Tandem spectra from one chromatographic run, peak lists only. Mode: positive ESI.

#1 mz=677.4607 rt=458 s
184.0730 | 100
185.0759 | 16
133.0872 | 14
147.1029 | 13
191.1271 | 6
143.1072 | 5
418.2522 | 5
213.1109 | 4

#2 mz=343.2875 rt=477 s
184.0735 | 100
264.2680 | 72
124.9999 | 30
265.2682 | 11
185.0791 | 9
86.0977 | 6
256.2591 | 5
189.0320 | 4
98.9879 | 4

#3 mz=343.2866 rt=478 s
184.0733 | 100
264.2681 | 62
124.9991 | 23
265.2697 | 14
185.0764 | 6
184.0253 | 5
110.0978 | 4

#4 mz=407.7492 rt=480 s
184.0739 | 100
264.2688 | 34
163.0145 | 21
189.0045 | 16
86.0971 | 13
262.2514 | 12
191.0031 | 9
124.9973 | 9
185.0073 | 9
334.1707 | 8
174.9883 | 7
225.0433 | 6
169.0142 | 6
201.0070 | 5
170.9952 | 5
181.0265 | 5
185.0752 | 4
258.0055 | 4
203.0223 | 4
198.9974 | 4

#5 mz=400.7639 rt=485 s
184.0742 | 100
337.2018 | 13
264.2692 | 11
319.1933 | 8
163.0166 | 8
258.0013 | 7
124.9993 | 7
338.2059 | 7
273.0189 | 6
86.0951 | 4

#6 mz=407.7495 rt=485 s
184.0730 | 100
163.0153 | 29
264.2677 | 26
124.9977 | 14
262.2548 | 12
189.0047 | 10
174.9909 | 8
170.9939 | 8
140.9871 | 8
157.0163 | 7
185.0761 | 7
190.9995 | 7
187.0089 | 7
181.0246 | 7
86.0976 | 7
203.0126 | 6
201.0086 | 6
199.0222 | 6
171.0316 | 5
185.0117 | 5
164.0193 | 5
335.1718 | 5

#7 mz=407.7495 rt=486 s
184.0731 | 100
124.9994 | 31
264.2673 | 29
189.0062 | 16
163.0154 | 15
185.0765 | 12
334.1729 | 9
140.9875 | 8
203.0187 | 8
154.9998 | 7
167.0362 | 6
174.9926 | 6
181.0477 | 6
337.1711 | 5
167.0122 | 5
170.9978 | 5
258.0017 | 4
104.1055 | 4
335.1668 | 4
199.0284 | 4
191.0006 | 4

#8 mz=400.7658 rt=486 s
184.0732 | 100
337.2074 | 16
125.0005 | 13
185.0761 | 6
264.2711 | 5
319.1888 | 5
256.0049 | 4
262.2589 | 4
163.0141 | 4
258.0073 | 4

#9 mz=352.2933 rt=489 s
184.0739 | 100
264.2691 | 46
125.0008 | 13
265.2746 | 9
185.0796 | 6

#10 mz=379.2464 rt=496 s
184.0749 | 100
124.9987 | 12
260.2349 | 11
206.1889 | 9
257.9970 | 9
274.0008 | 8
218.1923 | 7
170.0139 | 7
167.0150 | 7
185.0091 | 7
213.9415 | 6
178.1651 | 6
239.0827 | 6
104.1079 | 6
131.0047 | 5
245.0110 | 5
149.0141 | 5
164.0261 | 5
262.2497 | 5
246.2169 | 5
157.0230 | 5
167.0402 | 5

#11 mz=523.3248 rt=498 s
523.3254 | 100
521.3099 | 30
184.0737 | 16
467.2668 | 8
465.2496 | 4
466.2513 | 2
185.0759 | 2
468.2628 | 2

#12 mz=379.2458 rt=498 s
184.0734 | 100
189.0070 | 36
174.9906 | 36
185.0094 | 28
124.9997 | 21
199.0269 | 18
157.0183 | 17
170.9963 | 14
140.9899 | 11
144.9954 | 11
213.0427 | 11
203.0191 | 10
153.0210 | 10
187.0029 | 9
274.0017 | 9
171.0359 | 9
181.0310 | 9
160.9889 | 9
262.2563 | 8
181.0500 | 8
260.2395 | 8
142.9995 | 8

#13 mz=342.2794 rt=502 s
184.0733 | 100
262.2526 | 26
124.9997 | 19
264.2703 | 14
185.0783 | 7
96.0812 | 6

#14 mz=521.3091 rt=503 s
184.0727 | 100
521.3124 | 69
195.0613 | 9
86.0987 | 9
465.2581 | 7
135.1217 | 7
185.0746 | 7
467.2474 | 7
409.2044 | 7
213.0759 | 6
180.0400 | 6
279.9899 | 6
209.0527 | 6
466.2530 | 6
241.1396 | 6
241.9785 | 6
246.2229 | 6
276.0730 | 6
197.0663 | 5

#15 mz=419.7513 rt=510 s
184.0746 | 100
163.0151 | 71
140.9845 | 32
125.0009 | 32
223.0226 | 22
189.0054 | 21
185.0062 | 18
181.0238 | 17
167.0013 | 16
169.0136 | 15
185.0730 | 14
159.0056 | 14
182.9977 | 13
203.0100 | 12
207.0334 | 12
165.0011 | 11
258.0030 | 11
177.0226 | 10
191.0031 | 10
86.0944 | 10
203.0370 | 9
229.0327 | 9

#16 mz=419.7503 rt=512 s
184.0735 | 100
163.0160 | 45
124.9998 | 25
189.0091 | 21
131.0026 | 16
181.0253 | 16
191.0053 | 16
167.0033 | 15
140.9854 | 12
169.0157 | 12
211.0252 | 12
182.9965 | 11
185.0054 | 10
86.0974 | 10
174.9896 | 10
215.0262 | 9
183.0336 | 9
205.0222 | 9
240.0986 | 9
187.0083 | 9
358.1672 | 9
229.0394 | 8

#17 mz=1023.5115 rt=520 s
1023.5080 | 100
147.0458 | 25
177.1154 | 11
235.1011 | 10
299.0660 | 9
192.0704 | 8
195.0531 | 7
301.0618 | 7
262.2491 | 6
191.0721 | 6
77.0100 | 5
237.0995 | 4
253.0335 | 4
518.5024 | 4
145.0681 | 4
115.0739 | 4

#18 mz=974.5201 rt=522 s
147.0473 | 100
191.0738 | 41
235.1029 | 38
145.0676 | 17
148.0512 | 12
189.0909 | 12
184.0759 | 12
279.1247 | 11
165.0590 | 11
629.3694 | 10
299.0633 | 9
133.0863 | 9
192.0755 | 8
195.0511 | 8
190.1014 | 7
974.5193 | 6
369.1314 | 6
526.3215 | 5
121.0294 | 5
149.0464 | 5
370.1256 | 5
251.0547 | 5

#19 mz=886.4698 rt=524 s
147.0470 | 100
191.0737 | 44
145.0678 | 27
184.0727 | 25
189.0954 | 24
235.1010 | 19
133.0869 | 13
627.5441 | 11
148.0467 | 11
192.0780 | 9
299.0661 | 9
195.0528 | 9
149.0460 | 8
268.0037 | 8
165.0570 | 8
478.3221 | 6
369.1234 | 6
541.3088 | 6
167.0561 | 6
283.9988 | 6
177.1109 | 6
279.1239 | 6

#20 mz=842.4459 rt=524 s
184.0733 | 100
147.0484 | 51
191.0743 | 20
189.0957 | 12
145.0692 | 12
235.1010 | 8
165.0579 | 6
299.0626 | 6
185.0762 | 5
497.2736 | 4
225.0483 | 4
195.0515 | 4

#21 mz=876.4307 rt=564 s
184.0739 | 100
147.0470 | 12
191.0725 | 10
177.1150 | 6
185.0753 | 4

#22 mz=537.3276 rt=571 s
253.0431 | 100
282.2781 | 73
365.1693 | 72
309.1063 | 51
283.2807 | 25
421.2306 | 18
366.1722 | 13
499.2732 | 10
327.1123 | 10
310.1074 | 10
281.2991 | 7
299.3083 | 7
271.0495 | 7
311.2995 | 7
284.2851 | 6
363.1760 | 6
256.2628 | 6
383.1825 | 6
254.0479 | 5
500.2681 | 5
520.4850 | 4

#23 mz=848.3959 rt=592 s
184.0724 | 100
848.3868 | 53
147.0466 | 42
191.0743 | 19
133.0860 | 12
185.0809 | 11
177.1129 | 10
657.3497 | 9
721.4891 | 9
780.5512 | 9
239.0969 | 8
481.2684 | 8
146.9855 | 8
225.0482 | 8
235.0986 | 7
221.0740 | 7
227.0269 | 7
240.0951 | 7
299.0720 | 7
305.9729 | 6
192.0807 | 6
103.0195 | 6

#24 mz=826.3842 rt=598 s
184.0729 | 100
147.0461 | 28
826.3816 | 16
647.5016 | 12
239.0908 | 12
177.1097 | 11
133.0831 | 10
569.3204 | 10
657.3654 | 8
149.0481 | 8
146.9817 | 7
296.0960 | 6
186.0767 | 6
189.0951 | 6
195.0401 | 5
299.0608 | 5
613.3531 | 5
505.8168 | 5
152.0317 | 5
185.0775 | 5
191.0761 | 5
621.4978 | 5

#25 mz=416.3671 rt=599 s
151.0756 | 100
150.0679 | 28
416.3671 | 19
191.1044 | 18
152.0811 | 11
122.0740 | 8
177.0897 | 7
107.0482 | 5
135.0783 | 5
192.1144 | 5

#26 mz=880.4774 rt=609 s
305.9808 | 100
306.9803 | 24
880.4726 | 21
303.9953 | 10
307.9865 | 8
217.1037 | 7
184.0749 | 7
653.3804 | 6
878.4442 | 5
289.9730 | 5
299.0584 | 5
104.1062 | 5

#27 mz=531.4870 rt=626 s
531.4826 | 100
201.0487 | 5

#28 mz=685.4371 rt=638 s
685.4387 | 100
685.3113 | 3
685.2774 | 2
685.7635 | 2

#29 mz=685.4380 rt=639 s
685.4360 | 100
211.0916 | 1

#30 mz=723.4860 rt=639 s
685.4374 | 100
551.3295 | 45
607.3907 | 44
495.2695 | 44
686.4393 | 25
552.3291 | 22
663.4541 | 20
496.2737 | 20
608.3970 | 16
439.2051 | 10
664.4562 | 9
440.2115 | 5

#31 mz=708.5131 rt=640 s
495.2658 | 100
551.3293 | 94
607.3940 | 77
663.4556 | 54
608.3951 | 50
552.3322 | 34
496.2652 | 28
439.2056 | 23
664.4496 | 22
553.3361 | 10
497.2696 | 8
609.4083 | 7
440.2067 | 5
495.1831 | 4
551.2392 | 4
607.2413 | 4

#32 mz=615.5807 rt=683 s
615.5799 | 100
249.1458 | 2

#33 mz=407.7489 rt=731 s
184.0731 | 100
163.0150 | 80
189.0054 | 53
124.9998 | 43
174.9903 | 34
335.1655 | 25
185.0117 | 25
170.9965 | 20
181.0248 | 20
191.0006 | 19
203.0200 | 19
225.0419 | 17
199.0257 | 14
140.9841 | 14
86.0970 | 14
142.9992 | 14
130.9999 | 13
169.0144 | 13
176.9847 | 12
201.0062 | 12
258.0035 | 12
333.1495 | 11

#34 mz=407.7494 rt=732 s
184.0726 | 100
163.0153 | 91
189.0051 | 55
124.9995 | 54
335.1651 | 39
174.9895 | 35
185.0107 | 31
86.0964 | 26
191.0013 | 22
181.0247 | 21
170.9969 | 21
140.9836 | 19
157.0163 | 18
203.0206 | 18
130.9990 | 17
333.1523 | 16
334.1679 | 16
169.0136 | 16
183.0309 | 15
199.0257 | 14
142.9989 | 14
176.9861 | 13

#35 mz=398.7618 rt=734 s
337.2044 | 100
319.1945 | 31
338.2076 | 17
163.0164 | 17
331.2136 | 15
184.0728 | 12
124.9993 | 10
313.2050 | 7
355.2156 | 7
320.1978 | 6
339.2167 | 6
216.9778 | 5
115.9613 | 4

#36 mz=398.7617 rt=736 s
337.2048 | 100
319.1947 | 32
163.0152 | 22
338.2096 | 20
331.2146 | 17
184.0725 | 15
124.9999 | 12
339.2130 | 9
313.2044 | 7
355.2167 | 7
133.9708 | 6
216.9757 | 5
86.0969 | 5
320.1993 | 5

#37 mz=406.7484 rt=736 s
335.1654 | 100
163.0143 | 49
333.1523 | 45
184.0725 | 40
124.9998 | 27
351.1619 | 20
336.1707 | 18
331.1376 | 18
334.1636 | 14
181.0262 | 13
255.0683 | 13
256.0029 | 13
86.0966 | 12
353.1759 | 11
283.1172 | 7
174.9878 | 6
327.1693 | 6
137.0004 | 6
214.9372 | 6
329.1198 | 6
178.9781 | 6
329.1731 | 6

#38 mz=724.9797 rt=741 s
701.9627 | 100
703.9611 | 47
683.9520 | 27
711.9587 | 19
702.9634 | 14
681.9446 | 13
582.0173 | 13
602.0150 | 9
713.9623 | 8
663.9426 | 7
637.9487 | 7
685.9438 | 6
724.9762 | 5
684.9714 | 5
712.9521 | 5
207.1161 | 4
703.8948 | 4

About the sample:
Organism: Homo sapiens
Instrument: maXis
Material: plasma
Study: S aureus infection biomarkers
Accession: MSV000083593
